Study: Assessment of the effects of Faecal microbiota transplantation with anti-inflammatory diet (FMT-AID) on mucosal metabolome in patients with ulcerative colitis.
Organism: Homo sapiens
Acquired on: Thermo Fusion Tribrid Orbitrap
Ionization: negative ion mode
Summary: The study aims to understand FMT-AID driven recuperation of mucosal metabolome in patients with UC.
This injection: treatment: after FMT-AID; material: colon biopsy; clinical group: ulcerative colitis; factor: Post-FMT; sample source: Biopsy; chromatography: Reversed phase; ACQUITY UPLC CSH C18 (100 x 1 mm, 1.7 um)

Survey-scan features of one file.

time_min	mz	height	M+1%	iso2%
7.41	446.9061	3.5e4	-	-
7.41	321.0951	3.0e4	-	-
7.41	221.0103	1.3e4	-	-
7.41	922.4648	1.1e4	-	-
7.41	506.1896	1.1e4	-	-
7.41	277.1560	1.0e4	-	-
7.41	659.3053	8.7e3	-	-
7.41	443.8656	6.5e3	-	-
7.44	845.8873	6.9e4	92	-
7.44	436.1728	3.1e4	-	-
7.44	659.3628	3.1e4	-	-
7.44	392.1652	2.8e4	-	-
7.44	248.1042	2.1e4	-	-
7.44	302.0308	1.6e4	-	-
7.44	306.9377	1.3e4	-	-
7.44	155.0349	1.0e4	-	-
7.44	448.1463	1.0e4	-	-
7.44	73.0293	7.0e3	-	-
7.47	372.9016	3.4e4	-	-
7.47	172.0978	2.0e4	-	-
7.47	445.2128	1.8e4	-	-
7.47	240.0515	1.0e4	-	-
7.47	246.9366	1.0e4	-	-
7.47	196.0615	6.9e3	-	-
7.47	85.0293	6.7e3	-	-
7.47	114.0559	6.6e3	-	-
7.50	186.1135	9.2e4	-	-
7.50	192.0666	2.1e4	-	-
7.50	413.2772	1.6e4	-	-
7.50	228.9603	1.4e4	-	-
7.50	306.9193	1.2e4	-	-
7.50	261.0982	9.7e3	-	-
7.50	218.9635	9.0e3	-	-
7.50	180.8996	5.7e3	-	-
7.50	175.0783	5.7e3	-	-
7.53	90.9939	4.8e4	-	-
7.53	473.2256	3.6e4	-	-
7.53	256.9553	2.9e4	-	-
7.53	527.2151	1.9e4	-	-
7.53	90.9082	6.6e3	-	-
7.53	292.9869	6.1e3	-	-
7.56	319.0956	5.6e4	-	-
7.56	300.1931	2.4e4	-	-
7.56	346.1146	1.5e4	-	-
7.56	543.2788	1.4e4	-	-
7.56	89.0260	1.3e4	-	-
7.56	340.2244	1.0e4	-	-
7.56	270.9710	8.5e3	-	-
7.56	207.9676	6.5e3	-	-
7.56	176.0353	6.4e3	-	-
7.59	514.2996	5.2e4	22	-
7.59	152.9784	4.0e4	-	-
7.59	247.1188	3.2e4	-	-
7.59	209.0456	2.1e4	-	-
7.59	206.0459	1.9e4	-	-
7.59	233.0432	1.8e4	-	-
7.59	452.9230	1.5e4	-	-
7.59	525.2358	1.3e4	-	-
7.59	147.0450	9.1e3	-	-
7.59	139.0148	6.1e3	-	-
7.62	91.0129	4.3e4	-	-
7.62	280.9384	2.1e4	-	-
7.62	508.8766	1.9e4	-	-
7.62	314.2088	1.6e4	-	-
7.62	275.1138	1.4e4	-	-
7.62	113.0606	8.9e3	-	-
7.62	194.0532	8.2e3	-	-
7.62	224.9993	7.5e3	-	-
7.62	194.0757	6.7e3	-	-
7.62	153.0556	6.2e3	-	-
7.65	204.0666	5.1e4	-	-
7.65	357.2146	1.1e4	-	-
7.65	256.0287	9.0e3	-	-
7.65	238.0723	8.5e3	-	-
7.65	252.0047	8.2e3	-	-
7.68	283.1189	8.7e4	13	-
7.68	199.0976	3.8e4	-	-
7.68	206.0823	1.4e4	-	-
7.68	371.2301	9.6e3	-	-
7.68	276.0491	9.4e3	-	-
7.68	222.9503	9.3e3	-	-
7.68	237.0617	9.0e3	-	-
7.68	199.0013	7.1e3	-	-
7.68	150.9828	6.8e3	-	-
7.71	781.3478	2.5e4	-	-
7.71	228.9941	1.2e4	-	-
7.71	197.0431	6.7e3	-	-
7.71	198.0408	5.8e3	-	-
7.71	305.0183	5.4e3	-	-
7.74	348.1930	1.0e5	22	-
7.74	247.0824	5.7e4	-	-
7.74	157.0505	3.2e4	-	-
7.74	358.1985	3.0e4	-	-
7.74	181.9917	2.0e4	-	-
7.74	247.0225	1.8e4	-	-
7.74	394.8913	6.0e3	-	-
7.74	88.0119	5.9e3	-	-
7.77	144.0454	4.9e4	-	-
7.77	710.3524	4.0e4	46	-
7.77	674.3530	2.1e4	-	-
7.77	182.9886	2.0e4	-	-
7.77	135.0450	1.6e4	-	-
7.77	372.2142	1.4e4	-	-
7.77	338.1724	1.3e4	-	-
7.77	255.1351	1.0e4	-	-
7.77	202.9610	7.9e3	-	-
7.77	181.0142	7.6e3	-	-
7.77	100.9350	7.5e3	-	-
7.77	174.9816	5.4e3	-	-
7.80	364.1880	5.6e4	-	-
7.80	91.0131	3.8e4	-	-
7.80	257.0346	2.5e4	-	-
7.80	263.0515	2.4e4	-	-
7.80	111.0814	1.9e4	-	-
7.80	345.1193	1.5e4	-	-
7.80	189.0768	1.4e4	-	-
7.80	132.0123	6.9e3	-	-
7.80	188.0353	6.8e3	-	-
7.83	138.0195	8.0e4	-	-
7.83	270.0960	5.7e4	-	-
7.83	196.0251	1.6e4	-	-
7.83	192.9934	8.7e3	-	-
7.83	187.9419	8.5e3	-	-
7.83	226.9276	7.5e3	-	-
7.86	663.3367	2.8e4	-	-
7.86	334.1873	2.0e4	-	-
7.86	164.0716	9.5e3	-	-
7.86	438.9791	8.4e3	-	-
7.86	236.0256	6.4e3	-	-
7.86	439.0684	6.2e3	-	-
7.89	230.9559	6.1e4	-	-
7.89	442.2673	2.3e4	-	-
7.89	266.5380	1.1e4	-	-
7.89	299.9244	9.5e3	-	-
7.89	245.1032	8.1e3	-	-
7.89	159.9792	7.4e3	-	-
7.89	137.0355	6.0e3	-	-
7.89	134.9217	5.9e3	-	-
7.91	316.9481	5.8e4	-	-
7.91	910.4902	3.1e4	46	-
7.91	342.2400	2.3e4	-	-
7.91	503.2548	2.2e4	-	-
7.91	374.1759	9.2e3	-	-
7.91	203.0866	8.3e3	-	-
7.91	114.0559	6.6e3	-	-
7.94	146.9232	4.4e4	-	-
7.94	91.0131	4.2e4	-	-
7.94	90.9933	3.5e4	-	-
7.94	782.4902	2.7e4	-	-
7.94	275.1039	2.6e4	-	-
7.94	157.0869	2.2e4	-	-
7.94	271.0677	1.9e4	-	-
7.94	89.0336	9.7e3	-	-
7.94	202.0722	8.6e3	-	-
7.94	257.0070	8.5e3	-	-
7.94	127.0035	5.7e3	-	-
7.97	248.0929	1.1e4	-	-
7.97	696.2672	9.7e3	-	-
7.97	130.9288	9.6e3	-	-
7.97	413.2770	9.2e3	-	-
7.97	200.9863	7.9e3	-	-
7.97	199.0013	7.2e3	-	-
7.97	163.0248	6.7e3	-	-
8.00	127.0763	4.7e4	-	-
8.00	304.0804	2.8e4	-	-
8.00	239.0538	2.4e4	-	-
8.00	175.0975	1.8e4	-	-
8.00	349.9068	1.2e4	-	-
8.00	229.1082	1.0e4	-	-
8.00	342.0598	9.0e3	-	-
8.00	261.0358	7.5e3	-	-
8.00	100.9354	7.0e3	-	-
8.00	252.9035	6.6e3	-	-
8.00	115.0035	6.4e3	-	-
8.00	324.8823	5.2e3	-	-
8.03	204.9566	2.3e4	-	-
8.03	356.2558	1.4e4	-	-
8.03	396.8913	1.2e4	-	-
8.03	254.9391	1.2e4	-	-
8.03	236.9296	7.9e3	-	-
8.03	145.9416	6.7e3	-	-
8.03	166.9941	6.6e3	-	-
8.03	234.9119	6.2e3	-	-
8.03	365.1285	6.0e3	-	-
8.03	323.0289	5.1e3	-	-
8.06	384.0473	8.1e4	-	-
8.06	151.0400	5.7e4	-	-
8.06	227.0926	5.4e4	-	-
8.06	168.0302	3.5e4	-	-
8.06	269.1033	2.1e4	-	-
8.06	177.0556	1.4e4	-	-
8.06	130.0589	1.2e4	-	-
8.06	136.8916	9.9e3	-	-
8.06	268.9548	8.0e3	-	-
8.06	116.9141	8.0e3	-	-
8.06	224.0024	7.6e3	-	-
8.06	180.0666	7.4e3	-	-
8.06	259.1189	6.7e3	-	-
8.06	207.9676	6.2e3	-	-
8.06	178.0509	5.5e3	-	-
